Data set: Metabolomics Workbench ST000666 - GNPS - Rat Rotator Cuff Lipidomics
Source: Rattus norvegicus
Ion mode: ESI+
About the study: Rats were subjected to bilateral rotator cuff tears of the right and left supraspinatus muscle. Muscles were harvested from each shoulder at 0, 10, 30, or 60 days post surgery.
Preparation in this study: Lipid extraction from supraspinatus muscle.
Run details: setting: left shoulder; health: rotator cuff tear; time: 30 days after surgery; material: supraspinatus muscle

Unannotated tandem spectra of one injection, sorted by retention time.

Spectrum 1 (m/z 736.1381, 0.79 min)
ProductMz;height
555.172;4.1
614.184;25.8
616.179;100.0
618.188;5.8
656.169;28.5
674.226;9.7
676.233;4.1
698.185;10.7
736.136;19.6

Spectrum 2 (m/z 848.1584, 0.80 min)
ProductMz;height
557.162;4.3
616.177;100.0
810.206;68.3
848.161;28.9

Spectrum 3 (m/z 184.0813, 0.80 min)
ProductMz;height
82.999;47.4
101.008;100.0
111.003;62.8
119.019;36.4
124.026;25.5
142.033;25.5
143.023;13.1
143.055;34.2
161.032;15.8
161.065;38.8

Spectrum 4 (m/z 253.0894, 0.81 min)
ProductMz;height
59.063;34.0
116.968;26.8
195.036;100.0
237.082;4.8
253.088;6.7

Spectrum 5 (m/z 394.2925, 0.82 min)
ProductMz;height
195.034;11.7
311.220;5.4
317.283;4.1
334.314;4.2
335.296;8.2
352.319;12.3
370.296;100.0

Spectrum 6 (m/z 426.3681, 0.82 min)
ProductMz;height
59.063;71.3
195.037;17.8
269.004;8.4
334.318;9.8
335.298;14.9
350.305;7.2
352.315;23.5
370.295;100.0
394.299;48.2
426.370;72.9

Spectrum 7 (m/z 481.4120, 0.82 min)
ProductMz;height
59.063;21.1
335.300;16.1
352.316;14.8
370.295;100.0
394.249;16.9
394.294;31.9
423.360;20.1
426.297;36.2
426.370;100.0
481.411;54.2

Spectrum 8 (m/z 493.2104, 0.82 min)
ProductMz;height
331.133;17.2
352.320;33.3
370.294;76.9
394.293;25.3
395.105;28.9
423.349;17.5
426.296;22.1
426.370;100.0
451.164;46.8
481.413;58.3

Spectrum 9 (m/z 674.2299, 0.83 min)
ProductMz;height
557.165;21.3
614.181;12.5
616.178;100.0
674.230;12.6

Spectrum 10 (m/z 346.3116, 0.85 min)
ProductMz;height
58.067;5.8
133.064;5.4
211.206;6.3
212.239;9.6
226.009;7.3
230.045;4.4
242.249;24.0
290.218;6.4
290.271;75.2
346.312;100.0

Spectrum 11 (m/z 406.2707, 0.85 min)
ProductMz;height
242.250;8.7
290.268;22.8
290.293;8.2
315.267;6.6
333.280;38.0
346.308;56.9
346.340;7.5
350.192;4.9
350.306;54.3
406.273;100.0

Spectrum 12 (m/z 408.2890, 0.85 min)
ProductMz;height
226.184;4.7
242.249;6.3
290.264;9.1
290.279;6.5
333.279;36.0
346.310;37.5
350.306;40.5
406.274;91.0
406.309;4.5
408.288;100.0

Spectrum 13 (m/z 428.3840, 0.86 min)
ProductMz;height
59.063;23.5
408.294;8.9
414.321;100.0
428.385;25.2

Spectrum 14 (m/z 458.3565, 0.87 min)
ProductMz;height
59.063;12.4
385.309;35.0
402.337;32.1
403.326;23.2
414.324;68.3
420.349;18.5
428.030;17.6
428.384;38.4
437.377;100.0
458.362;30.3

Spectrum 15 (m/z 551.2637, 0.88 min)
ProductMz;height
59.064;14.7
385.308;6.9
402.343;4.8
414.324;10.0
420.348;3.6
428.384;7.2
437.377;15.9
458.356;9.8
458.377;3.7
551.266;100.0

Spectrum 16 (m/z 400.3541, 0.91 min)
ProductMz;height
59.063;37.9
161.096;30.1
165.053;11.1
175.112;7.2
179.106;13.7
203.107;26.2
221.117;100.0
277.179;18.6
294.206;28.6
400.353;38.7

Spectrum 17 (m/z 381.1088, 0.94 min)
ProductMz;height
263.236;6.2
299.162;8.1
315.136;12.3
315.263;10.8
333.279;95.7
335.232;11.3
350.306;91.2
351.290;82.1
368.316;40.5
381.110;100.0

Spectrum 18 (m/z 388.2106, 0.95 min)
ProductMz;height
305.277;5.6
315.139;6.8
317.287;6.3
333.280;55.4
335.303;11.4
350.306;52.4
351.288;43.5
368.318;32.3
381.110;100.0
388.216;16.5

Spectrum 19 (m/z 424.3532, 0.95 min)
ProductMz;height
59.062;67.1
333.278;30.2
350.305;32.6
351.291;19.4
368.317;14.3
381.109;54.2
388.209;12.3
388.282;31.5
388.340;11.7
424.355;100.0

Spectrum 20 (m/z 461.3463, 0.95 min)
ProductMz;height
333.276;7.4
350.303;7.5
351.283;7.3
368.315;4.4
381.108;11.2
388.216;7.1
388.286;12.9
424.280;22.2
424.355;38.4
461.349;100.0

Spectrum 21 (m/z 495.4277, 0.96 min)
ProductMz;height
59.063;39.3
333.281;8.0
350.304;8.2
381.112;8.0
424.283;17.4
424.355;22.9
437.376;30.4
461.349;80.8
464.338;58.8
495.426;100.0

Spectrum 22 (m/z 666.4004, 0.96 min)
ProductMz;height
184.072;34.1
381.110;6.1
420.346;3.3
424.281;4.3
424.353;9.8
437.376;20.1
461.348;36.7
464.336;20.5
495.429;58.6
666.397;100.0

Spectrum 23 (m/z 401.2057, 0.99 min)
ProductMz;height
59.063;57.9
195.036;14.7
196.040;12.9
313.238;6.9
365.138;11.2
372.311;100.0
390.300;43.6
401.203;17.0

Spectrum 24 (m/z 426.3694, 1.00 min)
ProductMz;height
59.063;77.5
372.312;25.1
390.300;10.7
401.205;5.6
404.258;10.7
426.369;100.0

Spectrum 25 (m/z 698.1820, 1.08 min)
ProductMz;height
449.282;15.2
468.309;52.3
521.139;20.0
573.276;21.6
594.173;10.9
632.175;66.8
632.356;76.4
638.156;40.0
656.168;100.0
698.183;72.9

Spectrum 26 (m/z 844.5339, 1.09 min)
ProductMz;height
184.072;15.8
468.310;4.6
521.139;8.6
632.173;11.6
632.352;12.4
650.136;13.5
656.169;55.7
698.180;21.4
826.524;14.1
844.531;100.0

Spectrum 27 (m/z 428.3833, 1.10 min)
ProductMz;height
59.063;13.9
398.326;100.0
420.359;11.2
428.387;11.0

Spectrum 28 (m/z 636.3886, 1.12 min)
ProductMz;height
184.072;52.6
398.331;5.2
421.353;2.6
494.324;43.3
495.330;2.7
500.312;3.0
518.287;2.2
518.324;36.5
518.391;2.3
636.388;100.0

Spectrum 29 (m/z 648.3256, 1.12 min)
ProductMz;height
184.073;16.8
494.318;9.8
518.328;11.5
534.286;4.4
636.180;5.2
636.386;100.0
648.322;25.4

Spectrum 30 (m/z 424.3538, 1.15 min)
ProductMz;height
59.063;99.0
205.080;10.2
252.984;12.7
254.146;9.5
259.002;11.2
279.096;28.2
295.035;31.1
301.141;81.7
337.188;12.2
424.352;100.0

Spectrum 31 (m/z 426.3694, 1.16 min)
ProductMz;height
59.064;100.0
184.072;6.3
253.023;6.9
279.091;7.8
301.139;59.6
337.266;6.1
407.354;9.4
424.320;10.3
424.355;86.2
426.368;89.3

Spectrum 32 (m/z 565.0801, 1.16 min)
ProductMz;height
184.073;60.4
195.035;6.4
371.054;23.7
426.369;4.4
526.330;4.7
544.339;100.0

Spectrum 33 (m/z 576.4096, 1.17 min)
ProductMz;height
184.073;45.4
544.340;17.7
568.339;100.0
576.410;6.4

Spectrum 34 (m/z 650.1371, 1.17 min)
ProductMz;height
184.073;23.3
371.054;4.1
544.342;20.3
550.324;5.1
568.339;100.0
576.415;11.2
650.134;19.7

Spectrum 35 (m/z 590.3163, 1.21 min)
ProductMz;height
184.072;8.9
385.275;100.0
407.254;6.1
439.308;15.7
520.348;7.5
526.292;66.7
531.251;21.1
580.317;8.5
580.355;36.1
590.322;77.0

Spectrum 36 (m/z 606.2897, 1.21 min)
ProductMz;height
184.073;7.1
385.273;46.0
407.261;5.8
526.290;42.8
526.418;7.6
531.244;33.4
547.222;17.6
580.358;20.6
590.323;100.0
606.299;79.4

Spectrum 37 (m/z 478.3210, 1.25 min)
ProductMz;height
337.274;15.0
434.258;3.6
448.342;67.6
478.321;100.0

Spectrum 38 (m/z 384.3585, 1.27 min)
ProductMz;height
59.062;98.0
184.070;39.5
334.312;50.0
335.295;95.9
337.309;21.8
352.320;100.0
355.319;37.3
370.333;75.8
373.329;36.2
384.354;43.8

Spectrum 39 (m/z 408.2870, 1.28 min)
ProductMz;height
195.034;7.6
335.294;8.3
355.315;7.7
370.331;7.4
384.309;5.8
384.371;10.6
386.327;72.7
395.283;5.4
395.317;100.0
408.286;35.4

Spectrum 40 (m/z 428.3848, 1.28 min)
ProductMz;height
59.063;100.0
136.060;4.1
352.320;5.1
386.328;19.8
395.314;32.4
408.287;16.5
428.383;94.5

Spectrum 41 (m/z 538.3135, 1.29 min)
ProductMz;height
184.072;38.6
266.284;9.9
364.259;31.0
386.328;11.2
395.317;12.4
408.287;8.0
428.385;55.1
476.313;13.2
494.327;100.0
538.313;22.3

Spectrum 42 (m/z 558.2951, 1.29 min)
ProductMz;height
184.071;15.1
266.283;12.9
364.263;33.2
386.325;10.3
428.383;38.9
476.311;12.3
494.322;92.1
499.223;27.0
538.315;36.8
558.294;100.0

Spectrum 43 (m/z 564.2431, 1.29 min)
ProductMz;height
195.035;20.2
364.260;19.1
428.388;18.9
494.323;35.5
499.227;21.4
503.186;33.4
538.313;8.1
538.347;5.7
558.294;100.0
564.247;36.1

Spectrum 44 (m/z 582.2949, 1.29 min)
ProductMz;height
195.035;13.8
428.384;22.2
494.324;41.6
499.219;15.4
503.184;59.8
523.222;21.9
538.318;15.0
558.292;83.2
564.243;29.7
582.292;100.0

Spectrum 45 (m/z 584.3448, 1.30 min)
ProductMz;height
195.034;18.4
494.323;36.3
499.226;35.2
503.193;53.2
523.222;42.4
524.270;17.2
538.306;21.2
558.296;95.8
564.244;37.0
582.297;100.0

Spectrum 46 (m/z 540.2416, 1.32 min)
ProductMz;height
184.073;19.0
424.341;100.0
464.307;4.2
479.184;10.6
482.324;72.2
540.244;7.6

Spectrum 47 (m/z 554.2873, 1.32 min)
ProductMz;height
184.073;32.0
413.269;100.0
482.325;4.2
526.333;6.3
544.341;96.1
554.288;68.9

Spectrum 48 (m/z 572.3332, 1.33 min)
ProductMz;height
184.073;79.5
413.269;41.1
544.337;21.4
554.286;28.3
568.341;41.4
572.336;100.0

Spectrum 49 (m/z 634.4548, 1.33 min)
ProductMz;height
184.072;62.0
413.271;10.1
544.335;9.9
554.290;10.6
568.341;19.6
572.334;54.9
596.334;68.7
617.183;6.6
617.429;17.1
634.450;100.0

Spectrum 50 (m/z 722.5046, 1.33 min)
ProductMz;height
184.073;37.6
413.267;11.5
568.341;15.1
572.337;56.4
596.336;54.9
617.427;24.0
634.174;16.1
634.372;38.3
634.455;100.0
722.506;74.7

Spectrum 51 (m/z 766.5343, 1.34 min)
ProductMz;height
184.074;29.7
291.233;13.2
572.338;39.6
596.337;31.4
617.424;16.6
634.370;18.2
634.453;79.1
722.424;72.4
722.505;86.1
766.536;100.0

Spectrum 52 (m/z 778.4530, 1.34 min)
ProductMz;height
184.073;35.9
572.330;21.2
596.327;12.8
634.453;43.8
722.412;34.7
722.502;47.5
766.394;12.4
766.445;63.6
766.537;86.2
778.451;100.0

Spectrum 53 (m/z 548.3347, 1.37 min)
ProductMz;height
184.074;34.5
387.289;4.3
389.267;5.1
483.247;54.2
530.288;8.1
542.322;100.0
542.434;4.2
548.335;43.2

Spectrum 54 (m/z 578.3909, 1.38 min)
ProductMz;height
184.073;48.1
520.340;62.7
542.320;11.2
548.334;7.9
570.354;100.0
578.391;7.9

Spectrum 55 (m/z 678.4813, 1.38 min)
ProductMz;height
184.073;22.3
484.119;5.0
520.341;60.5
542.319;4.5
570.353;37.5
578.348;14.0
578.391;4.7
618.181;41.9
661.451;9.0
678.476;100.0

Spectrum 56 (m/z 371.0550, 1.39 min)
ProductMz;height
116.967;8.4
195.035;66.4
289.251;9.7
307.264;84.7
311.000;12.9
324.290;100.0
329.008;19.3
336.299;9.5
353.324;14.3
371.055;56.6

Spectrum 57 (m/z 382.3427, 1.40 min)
ProductMz;height
59.063;100.0
307.261;16.0
324.292;17.6
336.324;19.5
337.308;15.3
354.337;42.2
371.055;24.9
372.057;12.6
372.346;33.9
382.344;74.2

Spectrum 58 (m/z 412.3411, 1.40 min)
ProductMz;height
307.264;16.2
319.302;11.1
324.287;17.2
336.298;9.4
354.342;36.1
355.319;20.3
371.056;16.7
372.347;35.0
382.344;87.6
412.342;100.0

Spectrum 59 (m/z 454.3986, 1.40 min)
ProductMz;height
184.074;11.2
337.313;14.9
354.336;14.7
355.326;13.7
372.347;17.0
382.343;46.4
412.342;56.7
430.350;9.8
430.367;18.7
430.403;100.0

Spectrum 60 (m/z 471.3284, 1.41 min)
ProductMz;height
184.074;16.1
354.338;23.1
372.345;15.7
382.341;19.9
382.358;16.3
412.342;70.1
430.403;100.0
454.284;17.3
454.329;12.6
454.352;20.1

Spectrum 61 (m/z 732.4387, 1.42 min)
ProductMz;height
184.072;33.6
474.361;4.2
573.399;5.5
590.430;19.6
666.429;100.0
732.445;10.6

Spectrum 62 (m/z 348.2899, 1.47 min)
ProductMz;height
55.058;7.1
136.063;13.9
145.107;5.7
149.133;9.7
161.121;8.1
179.143;12.8
184.072;6.5
235.173;13.4
331.266;33.3
348.294;100.0

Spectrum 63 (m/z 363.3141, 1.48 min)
ProductMz;height
59.062;10.3
59.068;8.8
179.143;10.7
195.031;7.1
195.121;18.9
331.265;25.7
348.165;10.0
348.211;13.3
348.289;100.0
363.310;51.7

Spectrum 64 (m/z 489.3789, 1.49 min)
ProductMz;height
185.080;30.7
213.075;8.0
217.034;7.2
259.153;24.3
273.098;11.6
329.158;21.7
361.222;12.5
403.234;17.3
403.347;11.0
489.379;100.0

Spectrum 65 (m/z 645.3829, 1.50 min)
ProductMz;height
184.073;11.9
195.037;12.0
313.275;15.1
359.207;6.2
459.248;31.1
485.350;23.1
502.374;37.1
518.274;6.2
518.322;100.0
645.389;38.8

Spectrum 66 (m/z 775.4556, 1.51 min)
ProductMz;height
184.072;26.7
459.242;15.7
485.344;15.0
489.377;12.2
502.370;30.0
518.323;81.7
645.344;38.6
645.396;100.0
645.492;11.0
775.448;66.1

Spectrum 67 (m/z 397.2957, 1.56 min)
ProductMz;height
177.107;5.0
184.072;8.6
195.121;21.4
295.039;5.8
319.283;38.5
319.308;4.5
336.307;6.9
363.312;100.0
380.194;6.5
380.341;21.8

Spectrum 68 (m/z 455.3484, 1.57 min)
ProductMz;height
59.063;8.8
271.154;12.1
313.275;100.0
314.277;34.9
319.286;5.9
363.312;20.1
380.343;5.9
397.298;18.2
414.322;8.4
455.350;10.9

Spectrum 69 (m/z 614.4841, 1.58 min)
ProductMz;height
184.071;6.0
415.286;100.0
473.322;5.3
497.345;17.1
498.347;55.8
555.159;4.3
556.302;54.9
556.398;5.6
597.467;4.9
614.487;33.7

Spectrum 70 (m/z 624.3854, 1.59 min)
ProductMz;height
184.072;34.8
415.286;11.2
497.346;3.4
498.345;6.2
555.168;6.2
556.305;9.4
614.182;31.6
614.349;7.9
614.484;11.6
624.388;100.0

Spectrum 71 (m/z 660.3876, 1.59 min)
ProductMz;height
184.073;36.6
556.307;3.0
601.314;4.3
614.188;9.5
614.344;3.0
614.481;3.7
624.387;66.3
660.387;100.0

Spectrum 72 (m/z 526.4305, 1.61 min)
ProductMz;height
184.073;100.0
313.274;10.8
478.330;21.1
496.341;47.4
526.433;4.4

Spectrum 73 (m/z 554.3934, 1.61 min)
ProductMz;height
184.073;13.1
478.329;6.6
496.341;100.0
534.297;13.5
554.394;9.7

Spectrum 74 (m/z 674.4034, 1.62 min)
ProductMz;height
184.073;21.9
496.342;23.6
557.164;4.3
582.374;13.8
614.180;10.4
616.177;100.0
632.264;9.6
632.389;18.0
674.405;62.3

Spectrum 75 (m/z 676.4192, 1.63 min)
ProductMz;height
184.072;10.9
557.163;4.8
616.178;100.0
616.291;4.1
618.184;4.2
674.229;5.4
674.400;17.5
676.419;43.3

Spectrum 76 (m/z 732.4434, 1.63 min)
ProductMz;height
184.073;26.9
557.164;6.9
614.183;4.5
616.177;96.4
616.284;5.4
618.180;6.9
674.402;9.9
676.416;58.1
732.446;100.0

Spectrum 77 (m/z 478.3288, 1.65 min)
ProductMz;height
240.271;4.5
332.333;41.9
346.276;14.4
444.369;100.0
478.329;55.0

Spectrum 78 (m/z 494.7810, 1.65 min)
ProductMz;height
332.331;23.8
346.269;8.7
419.256;9.7
444.371;100.0
478.330;80.4

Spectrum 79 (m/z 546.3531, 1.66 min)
ProductMz;height
184.073;70.9
185.078;4.6
195.035;4.3
459.251;18.0
504.348;7.0
518.327;36.2
522.359;100.0
524.338;61.9
546.357;47.6

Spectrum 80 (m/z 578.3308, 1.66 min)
ProductMz;height
104.107;6.4
184.073;33.2
459.253;18.3
518.322;27.4
522.355;71.0
524.339;55.9
528.334;8.0
536.316;6.1
546.358;51.4
578.334;100.0

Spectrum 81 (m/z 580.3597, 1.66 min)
ProductMz;height
184.074;44.5
518.321;2.9
522.353;14.7
524.344;3.3
546.354;4.6
578.335;13.6
580.364;100.0

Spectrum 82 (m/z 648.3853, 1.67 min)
ProductMz;height
184.073;56.7
580.358;18.4
594.312;12.8
594.376;57.0
638.404;100.0
648.388;81.6

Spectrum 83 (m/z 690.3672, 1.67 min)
ProductMz;height
184.073;30.9
478.330;5.0
496.341;100.0
580.359;6.6
594.310;4.2
594.380;19.0
638.403;37.4
648.390;56.6

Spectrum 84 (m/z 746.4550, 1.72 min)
ProductMz;height
184.073;15.7
688.420;29.1
710.435;2.2
728.447;6.6
746.455;100.0

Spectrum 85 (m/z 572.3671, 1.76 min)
ProductMz;height
184.073;41.7
195.036;4.2
415.283;7.3
480.317;3.8
498.343;11.5
539.413;9.9
554.364;4.1
556.302;7.6
556.444;33.4
572.371;100.0

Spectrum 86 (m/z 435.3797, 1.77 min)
ProductMz;height
59.063;72.5
184.072;8.2
195.035;4.2
314.985;11.6
352.201;7.7
374.941;9.3
375.184;8.9
392.959;5.4
393.007;5.6
435.381;100.0

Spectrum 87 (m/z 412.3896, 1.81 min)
ProductMz;height
59.063;100.0
217.016;5.7
218.022;5.2
336.331;7.1
399.255;5.0
399.309;71.3
412.390;67.6

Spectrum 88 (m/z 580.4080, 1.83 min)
ProductMz;height
184.073;69.4
389.306;19.2
439.306;12.8
504.347;5.4
510.355;10.4
522.356;100.0
530.327;14.1

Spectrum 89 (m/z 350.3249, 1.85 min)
ProductMz;height
57.072;7.4
71.087;7.6
89.061;7.6
151.096;41.8
282.282;13.5
301.290;11.4
319.299;32.9
333.301;100.0
336.326;47.2
350.328;17.3

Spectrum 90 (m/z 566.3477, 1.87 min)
ProductMz;height
184.074;52.4
372.059;14.1
392.293;26.6
423.313;26.3
522.355;100.0
532.337;21.1
548.328;20.9
548.372;11.2
564.365;95.9
566.346;38.4

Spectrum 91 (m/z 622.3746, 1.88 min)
ProductMz;height
184.073;100.0
606.379;11.8
620.394;83.0

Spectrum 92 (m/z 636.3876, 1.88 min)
ProductMz;height
184.074;37.8
620.392;4.6
622.407;33.2
636.389;100.0

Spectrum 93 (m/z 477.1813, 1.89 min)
ProductMz;height
184.075;5.6
195.036;2.8
319.196;23.1
337.208;8.4
417.136;2.7
417.172;16.0
419.254;3.4
436.178;4.0
442.321;4.5
477.185;100.0

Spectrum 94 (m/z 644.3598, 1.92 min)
ProductMz;height
184.073;24.6
461.325;48.8
480.344;84.1
571.178;7.4
585.273;6.5
585.315;54.4
629.218;4.2
629.307;4.8
629.393;100.0
629.512;4.9

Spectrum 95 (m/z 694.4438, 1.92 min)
ProductMz;height
184.073;28.5
461.325;11.4
480.344;5.3
585.316;12.7
629.389;7.1
636.387;100.0
644.390;64.4
659.411;4.0
694.438;54.3

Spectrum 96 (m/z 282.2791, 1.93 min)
ProductMz;height
55.058;5.0
57.070;4.3
93.073;7.4
140.080;2.3
180.976;11.6
181.108;5.2
223.104;4.3
240.133;5.9
241.039;8.9
282.275;100.0

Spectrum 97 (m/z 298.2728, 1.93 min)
ProductMz;height
136.931;31.2
198.989;14.1
252.265;17.9
256.960;23.2
256.975;16.0
274.974;32.3
277.007;16.7
282.278;100.0
282.292;22.5
298.277;59.9

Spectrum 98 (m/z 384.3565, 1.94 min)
ProductMz;height
59.063;59.7
149.022;6.9
319.194;100.0
319.296;7.5
320.197;6.2
337.206;55.5
355.283;68.6
367.265;6.0
379.246;8.2
384.355;30.8

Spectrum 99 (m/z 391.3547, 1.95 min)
ProductMz;height
59.063;43.4
149.023;23.2
195.036;12.7
197.040;9.7
319.195;100.0
337.206;44.9
355.286;59.9
373.060;12.5
379.258;12.6
384.359;31.1

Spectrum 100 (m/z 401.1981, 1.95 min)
ProductMz;height
149.022;10.3
197.041;14.5
319.194;100.0
337.205;34.4
337.222;10.8
355.282;40.4
379.253;10.9
384.366;19.1
391.341;23.9
401.199;80.1

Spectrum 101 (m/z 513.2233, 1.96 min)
ProductMz;height
184.073;45.3
185.077;27.8
186.077;23.2
319.197;30.7
401.200;35.1
414.356;100.0
443.253;38.1
495.357;28.6
502.327;72.0
513.221;59.4

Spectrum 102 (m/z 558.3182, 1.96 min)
ProductMz;height
184.073;15.2
186.077;11.7
414.359;26.1
417.299;31.2
443.253;8.8
495.351;11.0
502.327;20.0
513.220;24.2
513.366;100.0
558.313;18.0

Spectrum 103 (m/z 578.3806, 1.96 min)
ProductMz;height
184.071;57.0
414.359;13.4
417.300;36.6
495.351;6.0
502.330;16.2
512.357;8.0
513.215;8.9
513.361;59.4
558.319;21.3
578.381;100.0

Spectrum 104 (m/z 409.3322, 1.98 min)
ProductMz;height
151.074;14.5
165.090;19.1
177.089;8.6
179.107;7.1
279.197;6.6
283.262;49.2
373.310;7.6
376.320;100.0
402.359;59.2
409.330;54.5

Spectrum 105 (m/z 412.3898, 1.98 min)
ProductMz;height
59.063;100.0
283.262;10.5
376.318;20.2
402.362;11.2
409.330;14.8
412.389;50.8

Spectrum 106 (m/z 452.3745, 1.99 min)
ProductMz;height
218.022;5.8
258.276;4.5
283.263;11.6
374.280;4.8
376.321;23.5
402.354;11.0
409.332;18.3
412.390;100.0
435.364;4.2
452.375;30.1

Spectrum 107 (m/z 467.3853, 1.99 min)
ProductMz;height
59.063;22.1
258.280;9.9
283.264;9.3
376.328;20.9
392.285;7.3
402.361;13.5
409.333;13.7
412.390;100.0
452.307;16.3
452.375;41.3

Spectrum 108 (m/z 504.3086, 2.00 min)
ProductMz;height
184.071;5.0
264.063;8.2
412.390;11.7
445.266;5.7
482.364;100.0
492.346;57.0
504.310;19.7

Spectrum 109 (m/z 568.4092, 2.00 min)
ProductMz;height
184.073;33.3
492.346;12.1
510.357;100.0
568.408;8.7

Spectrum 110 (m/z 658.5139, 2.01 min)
ProductMz;height
184.073;18.4
492.279;7.2
492.349;4.9
510.356;67.3
548.303;10.0
608.325;100.0
658.510;13.1

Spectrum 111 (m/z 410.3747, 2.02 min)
ProductMz;height
59.063;71.8
335.295;9.4
352.322;13.3
374.304;33.9
410.375;100.0

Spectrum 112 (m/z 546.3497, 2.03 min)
ProductMz;height
195.035;41.1
327.290;7.3
473.264;68.1
512.360;15.0
532.339;100.0
546.351;10.2

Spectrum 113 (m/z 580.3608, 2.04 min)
ProductMz;height
184.073;40.4
473.264;2.2
489.242;1.8
512.364;6.2
532.336;3.7
548.312;12.4
548.372;4.0
553.433;3.4
570.460;10.9
580.362;100.0

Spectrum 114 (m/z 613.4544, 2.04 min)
ProductMz;height
184.073;33.0
512.369;4.1
548.315;7.9
580.363;100.0
613.457;11.8

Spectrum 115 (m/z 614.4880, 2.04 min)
ProductMz;height
184.073;11.9
532.334;4.5
548.307;6.7
570.466;7.6
580.360;100.0
597.461;6.9
614.483;36.5

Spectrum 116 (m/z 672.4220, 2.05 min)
ProductMz;height
184.073;35.0
473.268;3.3
532.335;6.2
548.309;2.9
580.359;41.3
613.457;8.4
614.182;13.6
614.331;12.4
614.484;25.8
672.426;100.0

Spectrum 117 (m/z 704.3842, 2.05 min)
ProductMz;height
184.072;57.5
510.356;79.8
580.362;26.1
613.455;8.0
614.182;9.5
614.341;7.1
614.487;18.3
646.407;15.8
672.425;100.0
704.395;20.9

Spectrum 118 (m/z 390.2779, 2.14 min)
ProductMz;height
116.968;6.9
195.035;100.0
196.039;99.1
372.058;35.3
390.277;87.1
